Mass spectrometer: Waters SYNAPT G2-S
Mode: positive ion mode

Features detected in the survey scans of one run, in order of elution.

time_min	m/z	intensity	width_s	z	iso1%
3.46	116.020	1.3e2	9	-	-
3.46	217.099	9.5e1	6	-	-
3.47	182.954	1.9e2	8	-	-
3.47	197.123	1.7e2	4	-	-
3.47	114.976	1.0e2	3	-	-
3.47	78.977	9.5e1	2	-	-
3.47	232.905	8.0e1	2	-	-
3.47	141.977	2.3e2	5	-	-
3.47	114.957	2.0e2	3	-	-
3.48	125.978	2.1e2	1	-	-
3.48	109.962	1.7e2	4	-	-
3.48	214.136	1.6e2	19	-	-
3.48	199.176	1.3e2	3	-	-
3.48	158.955	5.5e1	4	-	-
3.49	413.272	2.2e2	3	-	-
3.49	258.883	1.1e2	5	-	-
3.49	200.142	2.5e2	6	-	-
3.49	111.961	2.3e2	3	-	-
3.49	114.962	1.4e2	4	-	-
3.49	173.926	1.2e2	6	-	-
3.49	133.095	7.6e1	3	-	-
3.50	284.294	2.4e2	2	-	-
3.50	199.143	2.2e2	10	-	-
3.51	99.962	2.1e2	5	-	-
3.51	181.104	1.4e2	9	-	-
3.52	98.965	2.8e2	3	-	-
3.52	260.932	6.6e1	6	-	-
3.52	140.960	3.7e2	4	-	-
3.52	280.870	1.5e2	7	-	-
3.52	235.165	5.7e1	6	-	-
3.53	190.931	1.4e2	5	-	-
3.53	383.262	1.2e2	7	-	-
3.55	184.878	1.9e2	6	-	-
3.55	124.948	9.7e1	8	-	-
3.55	127.948	9.6e1	10	-	-
3.56	141.976	2.2e2	4	-	-
3.56	141.928	1.5e2	6	-	-
3.56	209.921	1.4e2	4	-	-
3.60	161.090	2.2e2	6	-	-
3.60	172.970	1.6e2	4	-	-
3.60	105.026	1.4e2	16	-	-
3.60	219.932	1.1e2	6	-	-
3.60	179.100	1.0e2	8	-	-
3.60	139.981	3.7e2	17	-	-
3.60	134.021	1.9e2	5	-	-
3.60	241.879	1.7e2	7	-	-
3.60	138.959	1.6e2	7	-	-
3.60	187.120	1.3e2	6	-	-
3.60	126.981	1.2e2	4	-	-
3.61	170.092	1.3e2	6	-	-
3.61	384.266	1.2e2	4	-	-
3.61	207.982	9.7e1	10	-	-
3.61	230.888	3.1e2	4	-	-
3.61	268.909	2.7e2	12	-	-
3.61	183.105	1.9e2	6	-	-
3.61	176.978	1.7e2	4	-	-
3.61	122.052	1.6e2	6	-	-
3.61	143.952	1.6e2	5	-	-
3.61	171.970	1.4e2	6	-	-
3.61	112.964	1.4e2	3	-	-
3.61	93.966	9.1e1	6	-	-
3.63	192.154	3.7e2	9	-	-
3.63	127.972	3.3e2	11	-	-
3.63	161.006	2.2e2	20	-	-
3.63	192.140	1.6e2	5	-	-
3.63	293.109	1.6e2	6	-	-
3.63	184.882	1.4e2	3	-	-
3.63	94.958	1.2e2	11	-	-
3.63	142.959	1.1e2	8	-	-
3.63	97.953	8.9e1	3	-	-
3.63	100.949	2.2e2	14	-	-
3.63	138.965	2.0e2	10	-	-
3.63	126.964	1.8e2	4	-	-
3.63	114.959	1.5e2	2	-	-
3.63	154.984	1.2e2	7	-	-
3.63	130.960	7.6e1	5	-	-
3.64	302.078	1.2e2	5	-	-
3.64	217.099	9.4e1	7	-	-
3.65	241.882	1.7e2	2	-	-
3.65	141.975	1.6e2	5	-	-
3.65	413.273	1.4e2	3	-	-
3.66	120.004	1.8e2	8	-	-
3.66	178.902	8.1e1	5	-	-
3.66	200.141	3.8e2	3	-	-
3.66	301.075	3.3e2	3	-	-
3.66	86.944	9.9e1	2	-	-
3.67	219.053	9.0e1	5	-	-
3.68	192.943	1.5e2	9	-	-
3.68	93.967	1.3e2	3	-	-
3.68	177.943	1.3e2	2	-	-
3.68	279.862	9.7e1	5	-	-
3.69	182.955	2.8e2	15	-	-
3.69	126.965	2.4e2	1	-	-
3.69	114.956	2.1e2	5	-	-
3.69	118.080	1.5e2	4	-	-
3.69	99.962	1.4e2	10	-	-
3.69	384.266	7.0e1	2	-	-
3.70	181.928	2.0e2	7	-	-
3.70	172.128	2.0e2	3	-	-
3.70	219.931	1.7e2	4	-	-
3.70	191.912	1.3e2	3	-	-
3.70	100.069	8.6e1	4	-	-
3.70	209.977	7.9e1	3	-	-
3.71	111.961	2.4e2	4	-	-
3.71	112.962	1.4e2	2	-	-
3.71	137.958	3.1e2	5	-	-
3.71	139.956	2.4e2	2	-	-
3.72	95.965	3.1e2	5	-	-
3.72	131.997	1.4e2	5	-	-
3.72	152.972	1.2e2	5	-	-
3.73	187.121	2.1e2	3	-	-
3.73	229.137	1.8e2	11	-	-
3.73	197.123	1.6e2	3	-	-
3.73	130.001	1.3e2	4	-	-
3.73	429.244	1.2e2	7	-	-
3.73	391.268	8.9e1	5	-	-
3.73	217.101	8.9e1	4	-	-
3.73	132.987	6.1e1	5	-	-
3.74	181.103	2.2e2	2	-	-
3.74	138.965	1.4e2	12	-	-
3.74	143.951	9.3e1	4	-	-
3.74	175.962	7.9e1	3	-	-
3.75	104.001	3.0e2	11	-	-
3.75	190.929	2.3e2	7	-	-
3.75	177.943	1.9e2	6	-	-
3.75	142.957	1.8e2	2	-	-
3.75	92.992	1.4e2	3	-	-
3.75	383.261	1.1e2	8	-	-
3.75	134.935	3.7e2	5	-	-
3.75	140.994	2.7e2	6	-	-
3.75	140.959	2.6e2	5	-	-
3.75	92.958	1.5e2	7	-	-
3.75	141.930	1.5e2	3	-	-
3.75	138.958	1.2e2	4	-	-
3.75	179.057	1.1e2	8	-	-
3.75	281.052	1.0e2	4	-	-
3.75	184.878	6.7e1	7	-	-
3.76	161.006	3.3e2	5	-	-
3.76	280.870	1.4e2	7	-	-
3.76	193.916	1.1e2	7	-	-
3.76	284.238	8.8e1	6	-	-
3.77	230.886	2.9e2	4	-	-
3.77	194.951	1.1e2	4	-	-
3.78	222.121	2.0e2	3	-	-
3.78	280.873	1.0e2	5	-	-
3.81	246.860	2.4e2	4	-	-
3.81	124.948	2.0e2	4	-	-
3.81	413.267	1.6e2	4	-	-
3.81	284.292	8.8e1	7	-	-
3.82	171.141	2.3e2	5	-	-
3.82	142.955	1.4e2	4	-	-
3.82	114.964	9.7e1	8	-	-
3.82	207.981	1.3e2	7	-	-
3.82	151.915	1.1e2	4	-	-
3.82	182.023	7.7e1	4	-	-
3.83	217.100	2.1e2	3	-	-
3.83	184.881	2.0e2	2	-	-
3.83	114.999	1.6e2	8	-	-
3.83	121.093	1.0e2	5	-	-
3.84	78.977	9.8e1	20	-	-
3.85	193.159	9.6e1	3	-	-
3.85	149.016	3.4e2	5	-	-
3.85	193.923	2.2e2	3	-	-
3.85	223.904	1.8e2	2	-	-
3.85	93.966	1.7e2	2	-	-
3.85	162.931	1.6e2	8	-	-
3.85	367.263	5.3e1	5	-	-
3.86	126.980	1.4e2	11	-	-
3.86	181.105	1.2e2	2	-	-
3.86	312.327	1.2e2	5	-	-
3.86	118.018	8.6e1	3	-	-
3.86	140.062	2.0e2	8	-	-
3.86	157.078	9.1e1	3	-	-
3.87	230.886	3.0e2	3	-	-
3.87	136.925	2.1e2	7	-	-
3.87	311.199	1.6e2	3	-	-
3.87	214.137	1.4e2	8	-	-
3.87	229.139	1.4e2	2	-	-
3.87	261.903	7.9e1	3	-	-
3.88	171.144	3.7e2	4	-	-
3.88	149.019	3.2e2	3	-	-
3.89	145.029	1.6e2	6	-	-
3.89	177.123	7.3e1	5	-	-
3.90	200.141	3.2e2	3	-	-
3.90	98.962	1.6e2	7	-	-
3.90	114.976	1.5e2	6	-	-
3.90	199.142	8.0e1	12	-	-
3.91	114.958	2.5e2	3	-	-
3.91	110.001	2.2e2	3	-	-
3.91	181.929	1.6e2	5	-	-
3.91	168.950	1.5e2	4	-	-
3.92	301.072	2.3e2	5	-	-
3.92	284.238	1.8e2	3	-	-
3.92	141.928	1.6e2	6	-	-
3.92	92.959	1.1e2	3	-	-
3.92	185.884	8.7e1	5	-	-
3.92	70.935	8.6e1	6	-	-
3.93	100.924	1.5e2	12	-	-
3.93	207.982	1.2e2	4	-	-
3.93	130.959	1.1e2	7	-	-
